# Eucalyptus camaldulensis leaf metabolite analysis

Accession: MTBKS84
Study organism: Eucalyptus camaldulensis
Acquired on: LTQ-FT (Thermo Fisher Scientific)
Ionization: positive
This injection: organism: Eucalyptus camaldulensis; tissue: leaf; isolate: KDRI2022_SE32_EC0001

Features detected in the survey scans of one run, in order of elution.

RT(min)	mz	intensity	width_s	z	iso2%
51.67	397.212	1.7e4	22	-	-
51.79	405.196	1.5e4	12	-	-
51.83	304.634	2.1e4	58	-	-
51.83	405.448	1.3e4	11	-	-
51.93	304.641	6.5e4	9	2	-
51.93	611.288	5.1e4	177	-	-
51.93	821.408	4.0e4	169	-	-
51.93	397.213	2.9e4	21	-	-
51.93	405.211	1.5e4	16	2	-
51.93	203.097	1.5e4	18	-	-
52.18	812.423	1.1e4	76	-	-
52.48	832.399	1.1e4	83	2	-
52.60	304.641	3.7e4	41	-	-
52.60	397.213	2.6e4	30	-	-
52.60	829.391	2.0e4	83	1	-
52.60	405.460	1.2e4	57	-	-
52.60	609.304	1.1e4	27	-	-
52.74	405.196	1.4e4	16	-	-
52.78	811.922	3.9e4	175	-	-
52.78	821.910	3.2e4	169	-	-
52.78	397.212	2.3e4	13	-	-
52.78	625.277	2.3e4	175	-	-
52.78	810.439	2.0e4	109	2	-
52.78	304.634	2.0e4	25	-	-
52.78	829.893	1.6e4	160	-	-
52.78	822.412	1.5e4	111	-	-
52.78	405.208	1.3e4	58	2	-
52.78	631.264	1.3e4	109	-	-
52.78	405.447	1.3e4	20	-	-
52.78	308.001	1.3e4	34	-	-
52.86	610.275	2.7e4	25	-	-
52.86	304.643	1.2e4	55	-	-
53.29	810.402	3.2e4	12	2	-
53.29	609.257	3.2e4	12	1	5
53.29	810.373	3.1e4	12	2	-
53.29	1102.702	1.4e4	12	-	-
53.29	821.408	1.4e4	12	2	-
54.49	609.282	5.3e4	51	-	-
54.49	810.418	2.0e4	13	2	-
55.24	810.417	3.8e4	13	2	-
55.24	810.401	1.1e4	13	2	-
55.78	810.420	2.3e4	13	2	-
56.70	810.420	1.4e4	13	1	-
